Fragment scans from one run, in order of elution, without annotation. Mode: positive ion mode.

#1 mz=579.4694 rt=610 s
158.9617 19
226.9566 61
265.9778 22
283.2646 24
329.2518 19
336.9224 21
362.9271 46
576.3744 28
576.4366 35
576.5328 100
576.8784 34
577.3904 34
577.4831 28
577.5381 46

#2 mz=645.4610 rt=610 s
143.0868 80
294.8694 68
299.1324 80
353.2801 65
362.9281 81
480.2261 65
497.1229 62
504.3235 80
573.3399 62
576.5800 70
610.5394 64
642.4186 100
642.6071 77
643.3186 81

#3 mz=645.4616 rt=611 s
137.1203 71
165.0111 62
177.1255 57
203.1461 56
226.9475 72
379.9166 58
419.2800 62
454.0508 57
471.1001 82
473.1111 100
642.4179 94
642.8228 75
643.3473 67
643.5142 59

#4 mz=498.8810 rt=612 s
158.9664 13
226.9514 100
294.9397 11
362.9246 12
373.2127 8
455.1262 13
463.2779 16
465.9589 8
468.3016 11
495.5735 14
496.3380 20
496.8380 8
497.2516 10
497.3386 11

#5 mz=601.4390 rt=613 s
175.9593 44
226.9501 100
241.0742 68
344.1598 46
362.9229 67
371.2314 54
428.2862 43
430.9117 48
472.3467 52
595.8997 54
598.3818 73
598.9933 46
599.3998 72
599.4175 79

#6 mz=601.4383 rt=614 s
107.9671 46
158.9659 52
159.1210 53
215.1373 56
240.9047 49
327.2285 54
430.9185 48
446.7780 46
546.5226 56
566.9002 57
589.1568 48
598.3927 100
598.9212 49
599.3464 53

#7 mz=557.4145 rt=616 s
134.9985 41
158.9643 45
177.1174 42
225.8752 39
247.7505 33
312.2859 53
313.2934 40
330.1288 39
391.1578 41
504.4829 38
515.8187 41
526.3395 39
554.8604 60
555.3821 100

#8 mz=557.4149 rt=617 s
200.9619 33
215.1340 33
220.9345 41
226.9500 39
312.2930 29
315.1945 25
352.8961 32
375.8771 28
488.3304 30
515.8544 30
554.3754 62
554.5471 32
554.8799 41
555.3729 100

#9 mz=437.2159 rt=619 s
121.1045 41
123.0946 60
156.9867 40
199.0875 41
216.9183 38
243.9467 58
301.0170 44
320.8943 48
371.1591 100
416.1881 44
434.2892 77
434.8737 47
435.2856 78
435.4008 64

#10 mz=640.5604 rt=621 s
134.0985 37
214.1578 32
226.9530 33
283.2636 100
284.2666 38
348.9949 36
353.4293 34
378.8781 33
401.9453 42
437.1851 41
465.2807 30
470.9211 34
563.4139 36
603.4149 37

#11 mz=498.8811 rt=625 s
116.0554 8
158.9637 20
226.9521 100
248.0822 11
294.9739 10
362.9263 17
398.1704 10
429.2763 9
430.9084 8
435.2259 8
441.2946 14
455.3074 14
482.4554 14
495.4491 10

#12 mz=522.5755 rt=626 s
226.9496 45
252.8747 49
270.3161 100
271.8983 45
281.1774 54
283.3004 53
320.8586 65
327.1951 48
387.2902 45
388.8526 46
456.3002 51
463.3070 47
486.3008 54
520.3244 50

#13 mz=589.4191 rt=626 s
127.0346 74
156.0727 50
184.8876 59
185.1111 57
216.0896 44
226.9467 44
317.1726 52
388.8485 63
403.2859 50
444.4164 62
452.3173 57
508.5582 52
525.2774 100
554.8764 50

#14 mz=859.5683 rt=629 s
200.9534 4
226.9497 10
256.9728 4
315.1522 8
336.9254 4
354.3704 6
362.9233 4
379.9237 7
441.2963 100
442.2982 15
443.3081 10
498.8974 5
522.5895 6
651.8696 5

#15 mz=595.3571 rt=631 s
110.1051 66
137.1059 82
320.8582 100
322.9826 65
330.1929 59
340.2236 59
441.2928 80
456.8381 75
457.2991 63
560.8168 62
562.3494 67
591.4465 68
592.4568 80
593.4619 84

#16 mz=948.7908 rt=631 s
226.9494 26
227.9596 7
265.9613 11
270.9747 12
284.2722 8
314.2762 8
430.9125 7
441.2988 100
442.2994 13
447.8962 12
522.6240 10
530.5292 13
532.5200 16
735.3747 7

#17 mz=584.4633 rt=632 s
95.0491 59
158.9659 95
188.0605 52
226.9487 83
311.9295 100
338.1496 65
362.9319 77
378.8887 52
447.8947 76
518.1396 57
581.3638 60
582.3984 78
582.8849 89
582.9219 56

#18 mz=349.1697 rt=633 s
167.0104 98
177.1009 100
219.9885 78
256.1646 88
267.0564 84
290.6794 96
302.8801 76
346.1550 71
347.1544 59

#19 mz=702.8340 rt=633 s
158.9635 47
226.9493 75
271.0850 12
289.1411 12
311.3019 12
362.9276 14
430.9111 100
432.9963 13
442.3118 12
498.8987 13
566.8846 22
617.5481 13
698.9693 12
699.5508 12

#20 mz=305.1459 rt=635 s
139.9914 43
147.1201 32
171.9949 33
222.9705 37
228.8358 48
243.9302 38
258.0181 32
261.0698 31
274.3244 31
285.1815 34
303.1033 53
303.1394 100
303.1768 33

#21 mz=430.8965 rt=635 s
90.9706 6
133.0947 6
149.0235 9
158.9684 12
160.9765 8
226.9504 100
227.9567 6
311.2902 12
362.9439 7
372.1622 7
374.2570 6
382.8604 6
387.1948 6
429.3154 17

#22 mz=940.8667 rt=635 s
226.9517 25
281.9477 7
294.9628 6
362.9226 15
380.9004 7
441.2898 6
476.9356 7
520.5639 8
522.5959 100
523.6003 66
524.5946 10
525.5886 9
737.8303 8
935.4317 8

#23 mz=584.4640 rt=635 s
199.1007 51
226.9497 67
265.9644 49
287.1678 49
315.1730 85
362.9215 77
391.2032 62
441.3092 67
554.3728 100
581.6219 80
582.2856 57
582.3940 89
582.6218 71
582.9184 62

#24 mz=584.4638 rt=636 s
127.0404 42
201.0833 52
226.9512 82
243.9507 41
294.9368 81
311.9298 41
317.1870 69
341.2638 38
420.8905 40
430.9127 52
441.3193 100
447.9084 58
568.4879 49
582.9036 90

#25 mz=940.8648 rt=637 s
200.9535 8
226.9528 26
227.9569 9
294.9448 9
431.1716 8
441.2949 14
498.9199 10
515.8972 8
522.5959 100
523.5994 42
524.5993 12
658.7779 9
897.8052 8
937.8536 8

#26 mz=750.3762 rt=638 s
155.0702 10
158.9645 13
287.9722 10
333.2058 11
371.1698 11
441.3050 21
685.3615 11
693.3484 16
696.3458 12
709.3780 100
710.3839 33
711.3870 48
712.3932 25
746.8536 10

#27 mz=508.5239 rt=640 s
210.1116 6
226.9487 7
256.2630 35
284.2971 10
308.8923 8
371.1628 11
437.2355 7
441.2981 100
442.3036 36
443.3032 10
471.1001 15
505.0873 8
505.3260 10
505.5123 6

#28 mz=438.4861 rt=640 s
163.0004 54
168.9611 71
185.1197 61
214.2532 100
232.9892 60
302.1131 70
315.1615 91
351.3260 70
371.1572 90
371.2548 76
399.1016 80
436.3034 56
436.3699 77
436.7067 59

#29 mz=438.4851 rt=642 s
171.1043 22
175.9566 28
187.0414 24
208.8612 23
232.9828 23
242.2806 23
302.9953 35
315.1571 43
345.3383 26
369.1291 21
371.1644 100
386.1948 25
406.7305 27
410.4070 26

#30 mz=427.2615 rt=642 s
158.9614 8
222.9566 9
226.9556 100
294.9484 11
300.0718 10
315.8665 8
367.2184 12
375.9006 9
381.3489 8
385.1825 7
407.4131 8
408.7759 9
425.2841 10
425.3622 15

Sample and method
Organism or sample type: Cyanobacteria
Instrument: maXis
Preparation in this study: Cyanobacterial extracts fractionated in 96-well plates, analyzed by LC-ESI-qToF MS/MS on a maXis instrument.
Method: LC-ESI-qToF MS/MS, maXis
Data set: Cyanobacteria
MassIVE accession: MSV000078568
